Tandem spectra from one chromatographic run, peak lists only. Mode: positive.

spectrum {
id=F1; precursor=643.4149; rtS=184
# mass | rel_int
121.0678 | 3
209.1138 | 3
247.1964 | 3
256.3015 | 16
257.3022 | 20
258.3105 | 6
291.2207 | 3
365.1351 | 5
477.2169 | 3
486.3113 | 7
563.3208 | 4
571.8345 | 10
597.2667 | 8
632.8767 | 4
634.9064 | 99
635.4073 | 6
643.4170 | 100
}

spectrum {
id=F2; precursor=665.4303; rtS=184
# mass | rel_int
291.2351 | 4
335.2564 | 4
497.2726 | 3
593.8503 | 11
656.9165 | 85
657.4108 | 4
665.4307 | 100
}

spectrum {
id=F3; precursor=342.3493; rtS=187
# mass | rel_int
59.0622 | 7
301.1417 | 100
324.3633 | 21
325.3155 | 9
}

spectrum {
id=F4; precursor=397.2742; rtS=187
# mass | rel_int
88.1143 | 7
119.0238 | 12
133.0991 | 7
145.0644 | 6
155.0268 | 8
198.1805 | 9
227.1479 | 7
241.1336 | 9
249.1720 | 15
256.9699 | 6
257.2233 | 6
267.1843 | 18
310.3099 | 77
347.2995 | 22
351.2646 | 40
351.2896 | 9
379.3540 | 7
397.2784 | 100
}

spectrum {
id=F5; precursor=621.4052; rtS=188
# mass | rel_int
71.0876 | 2
121.0674 | 3
247.2118 | 3
291.2306 | 7
342.3646 | 3
343.3750 | 8
366.3499 | 2
541.3118 | 4
549.8173 | 8
612.8928 | 75
613.4066 | 4
621.4051 | 100
}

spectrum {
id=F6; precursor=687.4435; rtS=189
# mass | rel_int
71.0865 | 2
149.0214 | 7
150.0315 | 4
209.1187 | 2
279.1610 | 8
280.1620 | 3
291.2335 | 3
343.1194 | 3
391.2873 | 12
392.2842 | 19
408.3031 | 2
409.3102 | 4
409.4156 | 4
615.2786 | 3
615.8686 | 7
670.4893 | 4
678.9308 | 57
687.4460 | 100
}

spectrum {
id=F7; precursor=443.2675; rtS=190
# mass | rel_int
309.2106 | 85
323.2274 | 39
324.2206 | 3
327.2143 | 3
383.2477 | 22
443.2664 | 100
}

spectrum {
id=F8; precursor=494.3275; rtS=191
# mass | rel_int
119.0838 | 5
131.0841 | 7
133.1019 | 5
220.1266 | 2
221.1311 | 3
235.1493 | 5
237.1631 | 10
249.1631 | 18
251.1794 | 31
265.1626 | 12
267.1725 | 11
281.1883 | 23
355.2417 | 18
385.2557 | 8
415.2633 | 2
434.2075 | 3
476.2234 | 5
494.3263 | 100
}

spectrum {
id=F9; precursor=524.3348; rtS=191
# mass | rel_int
131.0861 | 7
133.0998 | 4
184.0719 | 7
193.1220 | 3
235.1466 | 6
237.1534 | 6
237.1661 | 21
249.1664 | 5
251.1802 | 9
265.1693 | 4
281.1910 | 13
339.2870 | 7
355.2435 | 19
385.2461 | 9
483.2177 | 4
489.4339 | 7
507.4377 | 4
524.3389 | 100
}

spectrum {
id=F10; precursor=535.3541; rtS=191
# mass | rel_int
59.0620 | 10
256.2994 | 30
257.3004 | 24
257.3210 | 1
419.2505 | 1
499.1539 | 4
499.1816 | 1
535.3513 | 100
}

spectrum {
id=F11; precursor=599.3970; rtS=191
# mass | rel_int
85.0998 | 4
147.0845 | 3
209.1176 | 12
219.1852 | 9
220.1830 | 9
247.2021 | 4
291.2298 | 13
301.1478 | 4
487.4418 | 4
519.2931 | 5
527.7964 | 8
527.8207 | 4
539.1852 | 4
582.3546 | 6
582.3846 | 4
590.8723 | 84
591.3790 | 3
599.3893 | 100
}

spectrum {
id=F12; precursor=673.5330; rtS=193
# mass | rel_int
329.2437 | 100
367.2826 | 16
389.2634 | 4
673.5318 | 75
}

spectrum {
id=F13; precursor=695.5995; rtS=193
# mass | rel_int
351.3091 | 100
580.5467 | 11
695.6005 | 47
}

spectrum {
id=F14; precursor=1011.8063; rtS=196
# mass | rel_int
309.2113 | 5
653.5010 | 2
667.5182 | 75
727.5388 | 9
1011.8109 | 100
}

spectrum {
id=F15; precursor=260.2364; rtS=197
# mass | rel_int
54.9892 | 1
98.9753 | 38
132.0811 | 2
133.0876 | 5
140.0020 | 13
146.0980 | 3
147.1038 | 3
158.9957 | 15
159.0324 | 12
160.1111 | 2
200.0203 | 4
200.0587 | 5
219.0515 | 2
260.2363 | 100
}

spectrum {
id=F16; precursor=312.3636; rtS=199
# mass | rel_int
57.0725 | 5
67.0581 | 4
71.0500 | 4
71.0879 | 5
81.0707 | 4
85.1006 | 3
149.0209 | 5
228.2338 | 7
267.2666 | 100
295.1987 | 8
295.2317 | 4
312.3625 | 78
}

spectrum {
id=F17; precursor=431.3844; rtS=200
# mass | rel_int
59.0648 | 5
88.1116 | 1
173.1359 | 5
175.1166 | 6
228.1934 | 3
244.2439 | 3
349.2420 | 19
371.2382 | 4
396.3566 | 4
413.3528 | 4
431.3835 | 100
}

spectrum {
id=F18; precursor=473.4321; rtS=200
# mass | rel_int
59.0630 | 15
88.0812 | 5
88.1127 | 100
102.1244 | 5
128.9524 | 4
295.1696 | 6
301.1430 | 3
323.2339 | 5
353.2350 | 26
361.1980 | 7
413.2625 | 57
415.2835 | 11
455.3218 | 9
}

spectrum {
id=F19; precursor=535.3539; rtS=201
# mass | rel_int
59.0628 | 13
88.1123 | 4
165.0471 | 1
256.2979 | 20
257.3027 | 13
265.2224 | 1
367.2750 | 1
440.1246 | 1
535.3520 | 100
}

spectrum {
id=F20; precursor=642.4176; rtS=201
# mass | rel_int
133.0980 | 4
235.1494 | 7
249.1629 | 4
251.1781 | 12
267.1715 | 6
270.3158 | 5
281.1959 | 6
365.2242 | 5
383.2362 | 7
397.2536 | 11
473.3231 | 9
485.3055 | 5
485.3272 | 17
515.3265 | 14
517.3474 | 17
533.3470 | 6
547.3409 | 5
642.4128 | 100
}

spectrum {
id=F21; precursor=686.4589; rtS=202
# mass | rel_int
149.0228 | 34
167.0333 | 6
205.0870 | 10
250.1753 | 3
261.1446 | 4
270.3123 | 8
279.1596 | 39
296.2965 | 8
296.3306 | 6
391.2849 | 100
408.3116 | 12
686.4619 | 17
}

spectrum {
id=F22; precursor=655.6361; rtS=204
# mass | rel_int
59.0627 | 6
270.3134 | 100
526.1992 | 3
611.1789 | 3
637.3371 | 4
638.3389 | 60
655.6398 | 85
}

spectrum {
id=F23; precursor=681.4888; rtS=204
# mass | rel_int
57.0800 | 1
89.0615 | 1
133.0869 | 2
177.1122 | 2
221.1362 | 2
271.3206 | 1
385.3694 | 1
397.3008 | 1
496.2677 | 3
552.3411 | 3
608.3885 | 4
608.4099 | 4
621.3832 | 1
663.4688 | 2
664.4513 | 15
664.4851 | 5
672.9871 | 13
681.4951 | 100
}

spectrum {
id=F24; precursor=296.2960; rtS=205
# mass | rel_int
149.0231 | 100
205.0856 | 18
279.1592 | 20
296.2940 | 25
}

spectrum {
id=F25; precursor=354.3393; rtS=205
# mass | rel_int
59.0620 | 4
284.2929 | 15
336.3195 | 5
336.3623 | 100
337.3244 | 12
337.3495 | 4
354.3421 | 77
}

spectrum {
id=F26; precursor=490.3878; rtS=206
# mass | rel_int
83.0871 | 6
88.1141 | 4
89.0626 | 4
100.1140 | 65
217.1034 | 16
270.3192 | 16
313.2633 | 26
391.2780 | 8
413.3451 | 6
430.2587 | 6
431.2497 | 4
455.3352 | 100
455.3820 | 9
472.2901 | 12
473.3101 | 13
}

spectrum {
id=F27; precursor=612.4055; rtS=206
# mass | rel_int
131.0840 | 4
235.1470 | 9
247.1493 | 6
249.1622 | 7
251.1779 | 13
265.1580 | 4
267.1728 | 12
270.3163 | 4
281.1898 | 4
351.2108 | 4
383.2384 | 11
397.2657 | 4
473.3242 | 10
485.3213 | 23
515.3317 | 11
517.3446 | 26
547.3643 | 6
612.4005 | 100
}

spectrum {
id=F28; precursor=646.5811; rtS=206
# mass | rel_int
256.2995 | 100
270.3120 | 12
363.2964 | 6
363.3248 | 7
377.2494 | 5
628.4323 | 6
628.4683 | 4
646.5770 | 62
}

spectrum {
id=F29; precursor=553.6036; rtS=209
# mass | rel_int
270.3143 | 100
553.6009 | 20
}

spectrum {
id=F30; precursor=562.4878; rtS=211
# mass | rel_int
149.0230 | 11
205.0854 | 8
279.1611 | 18
282.3122 | 6
283.3183 | 8
284.3313 | 100
421.3647 | 21
545.3663 | 4
553.8593 | 8
562.4839 | 48
}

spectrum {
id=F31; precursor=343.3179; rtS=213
# mass | rel_int
59.0641 | 8
69.0695 | 3
135.0817 | 6
149.0616 | 8
163.0763 | 9
227.0025 | 3
240.2298 | 4
283.2602 | 4
284.2951 | 27
285.2965 | 4
298.3107 | 100
301.1376 | 21
302.1466 | 75
325.2268 | 8
325.3181 | 4
325.3299 | 4
325.3649 | 14
326.1616 | 5
}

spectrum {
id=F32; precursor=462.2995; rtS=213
# mass | rel_int
131.0870 | 6
133.1014 | 12
147.0823 | 7
209.1371 | 3
222.1419 | 6
237.1618 | 12
251.1805 | 5
265.1600 | 100
267.1825 | 4
295.1679 | 21
385.2484 | 13
426.2843 | 5
427.3090 | 4
429.0894 | 8
432.2956 | 4
445.1401 | 5
445.2699 | 6
462.3028 | 87
}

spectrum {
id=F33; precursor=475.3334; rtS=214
# mass | rel_int
59.0613 | 70
59.0685 | 64
165.1000 | 25
256.9715 | 21
307.1148 | 23
312.3224 | 12
362.2037 | 37
363.1862 | 50
393.2888 | 39
414.9575 | 53
415.2652 | 100
419.2598 | 40
439.2473 | 27
440.3677 | 41
}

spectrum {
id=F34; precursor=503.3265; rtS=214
# mass | rel_int
59.0637 | 12
71.0652 | 3
110.1033 | 1
256.9670 | 3
312.3673 | 3
323.2194 | 1
323.2284 | 5
391.3516 | 11
443.2855 | 5
486.2979 | 4
486.3543 | 9
486.3788 | 2
503.3252 | 100
}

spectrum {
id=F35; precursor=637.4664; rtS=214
# mass | rel_int
85.1040 | 1
89.0597 | 4
131.0750 | 1
133.0877 | 3
155.1097 | 3
177.1163 | 4
184.0711 | 2
243.1625 | 1
328.0736 | 2
340.3622 | 16
341.3340 | 4
341.3522 | 3
385.3616 | 3
628.9504 | 19
635.3703 | 2
635.4147 | 2
637.4703 | 100
}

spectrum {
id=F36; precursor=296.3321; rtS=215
# mass | rel_int
121.0283 | 3
149.0227 | 82
205.0860 | 16
279.1598 | 17
296.3309 | 100
}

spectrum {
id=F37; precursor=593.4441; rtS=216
# mass | rel_int
85.1026 | 1
89.0597 | 3
133.0845 | 5
177.1101 | 4
221.1377 | 1
284.2931 | 17
293.2875 | 1
296.3307 | 17
298.3113 | 1
309.1848 | 1
310.3100 | 4
341.3354 | 2
385.3618 | 2
450.2733 | 2
459.2967 | 1
576.4062 | 1
584.9281 | 25
593.4410 | 100
}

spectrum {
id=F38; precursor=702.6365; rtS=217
# mass | rel_int
270.3152 | 9
312.3624 | 100
702.6277 | 24
}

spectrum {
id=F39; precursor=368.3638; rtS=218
# mass | rel_int
59.0628 | 43
71.0607 | 2
88.1122 | 15
89.1147 | 8
95.0827 | 1
109.0989 | 2
113.0571 | 2
294.3107 | 2
310.3087 | 5
323.3169 | 5
323.9665 | 3
326.2952 | 3
350.3476 | 11
350.3777 | 7
351.3325 | 7
368.3675 | 100
}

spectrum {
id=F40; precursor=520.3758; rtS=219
# mass | rel_int
59.0620 | 5
88.1124 | 69
89.0585 | 36
242.2771 | 10
242.2903 | 10
369.2511 | 6
443.3493 | 20
479.2567 | 49
479.2879 | 66
503.3109 | 100
503.4312 | 54
}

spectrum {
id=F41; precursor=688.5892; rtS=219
# mass | rel_int
149.0228 | 11
167.0314 | 4
298.3044 | 18
298.3456 | 100
391.2842 | 21
413.2283 | 3
431.2290 | 6
549.2703 | 3
551.2925 | 10
671.3408 | 12
}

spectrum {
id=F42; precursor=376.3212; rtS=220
# mass | rel_int
57.0721 | 3
71.0859 | 3
95.0856 | 3
267.2707 | 19
285.2749 | 5
341.2641 | 3
341.3047 | 100
359.3153 | 65
}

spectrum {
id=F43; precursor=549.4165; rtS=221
# mass | rel_int
89.0610 | 5
133.0850 | 7
177.1093 | 2
204.9792 | 2
221.1365 | 3
270.3156 | 9
271.3177 | 10
317.0976 | 2
341.3462 | 3
385.3702 | 3
406.2463 | 3
414.7734 | 2
447.4043 | 2
489.2602 | 9
532.3967 | 4
540.9037 | 37
547.3299 | 2
549.4142 | 100
}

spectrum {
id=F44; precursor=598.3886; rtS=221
# mass | rel_int
133.1013 | 5
147.0812 | 3
235.1469 | 13
237.1609 | 17
249.1729 | 3
251.1743 | 7
265.1617 | 9
267.1710 | 7
300.3203 | 4
301.1412 | 63
353.2387 | 3
355.2391 | 4
369.2538 | 6
383.2314 | 12
397.2493 | 4
473.3185 | 29
503.3274 | 9
598.3939 | 100
}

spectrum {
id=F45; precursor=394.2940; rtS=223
# mass | rel_int
57.0748 | 3
97.0812 | 6
116.1459 | 5
149.0240 | 20
150.0272 | 18
151.0296 | 28
152.0311 | 15
169.0339 | 4
276.1996 | 4
281.1760 | 4
293.1922 | 5
336.3349 | 6
359.2362 | 3
376.3847 | 5
377.2661 | 41
377.2909 | 3
377.3386 | 5
394.2992 | 100
}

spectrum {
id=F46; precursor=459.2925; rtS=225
# mass | rel_int
290.0935 | 3
290.1099 | 5
291.1008 | 5
301.1404 | 11
345.1537 | 4
346.1628 | 13
347.1628 | 9
401.2179 | 3
402.2320 | 23
403.2316 | 73
459.2938 | 100
}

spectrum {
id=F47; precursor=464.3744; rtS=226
# mass | rel_int
74.0978 | 30
88.1156 | 3
119.0849 | 1
165.0853 | 1
171.1402 | 1
221.1304 | 3
237.1642 | 5
249.1672 | 2
251.1700 | 3
281.1916 | 3
404.3574 | 13
423.3282 | 11
429.3162 | 3
429.3791 | 2
447.1111 | 3
447.3574 | 2
462.8137 | 2
464.3789 | 100
}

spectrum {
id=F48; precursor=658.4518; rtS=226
# mass | rel_int
261.0673 | 6
263.0971 | 8
268.2946 | 11
279.0887 | 8
289.1456 | 6
307.0783 | 12
317.1295 | 8
317.1467 | 5
325.0732 | 5
335.1424 | 4
381.1513 | 11
437.2191 | 26
465.2778 | 7
511.2719 | 4
567.3546 | 100
641.4152 | 20
641.4474 | 12
658.4512 | 60
}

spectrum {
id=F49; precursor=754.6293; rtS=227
# mass | rel_int
297.3466 | 3
298.3034 | 4
298.3461 | 51
401.2287 | 6
457.2885 | 10
458.2910 | 2
459.2968 | 2
557.4916 | 2
737.5461 | 2
754.6210 | 100
}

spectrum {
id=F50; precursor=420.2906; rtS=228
# mass | rel_int
119.0868 | 8
131.0856 | 11
237.1635 | 100
254.1908 | 5
325.0415 | 4
350.3442 | 7
367.3418 | 5
385.3547 | 5
403.2493 | 3
420.2894 | 38
}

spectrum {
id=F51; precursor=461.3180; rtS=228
# mass | rel_int
59.0634 | 35
71.0624 | 23
89.0626 | 13
133.0867 | 10
177.1075 | 12
221.1337 | 6
371.2399 | 17
398.9555 | 5
426.3359 | 24
443.3664 | 8
444.3353 | 27
452.8496 | 100
459.2730 | 8
}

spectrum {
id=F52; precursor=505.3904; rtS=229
# mass | rel_int
87.0474 | 3
89.0603 | 7
133.0878 | 12
155.1044 | 5
177.1110 | 6
183.2179 | 2
199.1222 | 2
221.1434 | 6
243.1529 | 2
265.1588 | 2
303.2761 | 2
362.2303 | 10
381.0381 | 2
409.1420 | 3
488.3457 | 5
496.8795 | 55
497.3689 | 6
505.3901 | 100
}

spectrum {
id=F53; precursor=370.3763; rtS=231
# mass | rel_int
59.0623 | 13
88.1099 | 3
219.1765 | 3
227.1326 | 4
254.2902 | 7
270.2743 | 6
302.1501 | 4
310.3333 | 3
311.2776 | 4
314.3051 | 30
317.3106 | 3
324.3210 | 3
325.3309 | 18
335.3237 | 5
352.3949 | 100
353.2976 | 4
353.3410 | 64
}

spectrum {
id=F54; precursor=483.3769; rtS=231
# mass | rel_int
71.0864 | 2
88.1135 | 3
89.0592 | 4
133.0869 | 9
155.0992 | 2
177.1083 | 5
199.1290 | 2
221.1377 | 3
283.1813 | 2
340.2108 | 7
349.2262 | 2
353.2143 | 3
415.2561 | 4
423.3367 | 2
459.2883 | 3
466.3541 | 5
474.8649 | 52
483.3731 | 100
}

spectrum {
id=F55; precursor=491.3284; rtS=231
# mass | rel_int
59.0634 | 22
100.1142 | 2
101.0694 | 1
101.1085 | 4
362.1833 | 2
418.2633 | 3
450.2179 | 1
474.3159 | 6
474.4029 | 1
491.3278 | 100
}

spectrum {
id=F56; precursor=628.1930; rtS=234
# mass | rel_int
207.0316 | 7
223.0643 | 19
267.0005 | 18
281.0520 | 20
297.0818 | 8
341.0200 | 15
355.0704 | 83
371.1022 | 100
429.0913 | 13
445.1239 | 27
593.1495 | 6
593.1779 | 3
611.1621 | 4
628.1962 | 85
}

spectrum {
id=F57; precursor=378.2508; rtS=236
# mass | rel_int
59.9942 | 13
83.0837 | 22
100.1152 | 80
116.0542 | 61
212.1041 | 5
254.2912 | 16
256.9597 | 66
257.9539 | 22
262.0448 | 6
284.9607 | 12
325.2313 | 6
333.3085 | 100
343.1821 | 13
361.2971 | 13
361.3158 | 26
}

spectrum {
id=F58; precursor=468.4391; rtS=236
# mass | rel_int
88.1150 | 3
89.0615 | 4
111.1153 | 2
133.0902 | 2
177.1161 | 2
191.1837 | 5
283.1782 | 15
393.3834 | 1
427.2808 | 3
433.4102 | 6
450.4141 | 4
450.4351 | 3
450.4566 | 2
451.3738 | 6
451.3974 | 1
451.4164 | 9
451.4360 | 4
468.4356 | 100
}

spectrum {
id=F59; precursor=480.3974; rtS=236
# mass | rel_int
74.1047 | 3
88.1120 | 66
89.1157 | 29
90.0901 | 3
167.9925 | 10
223.0659 | 3
339.2920 | 20
379.2186 | 5
439.3176 | 4
445.4053 | 7
462.2460 | 22
463.3519 | 8
463.3906 | 19
463.4111 | 6
480.3905 | 100
}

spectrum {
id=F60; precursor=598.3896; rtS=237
# mass | rel_int
119.0871 | 5
131.0916 | 4
133.0995 | 13
235.1460 | 13
237.1646 | 33
249.1665 | 3
265.1579 | 7
267.1758 | 24
286.3299 | 4
301.1382 | 12
314.2117 | 5
353.2269 | 7
383.2407 | 26
473.3239 | 69
475.3283 | 5
485.3250 | 8
503.3374 | 5
598.3906 | 100
}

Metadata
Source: Mus musculus
Treatment: high-fat diet, diet reversed to control
Strain: C57BL/6
Material: sciatic nerve
Time: 24 weeks of age
Dataset: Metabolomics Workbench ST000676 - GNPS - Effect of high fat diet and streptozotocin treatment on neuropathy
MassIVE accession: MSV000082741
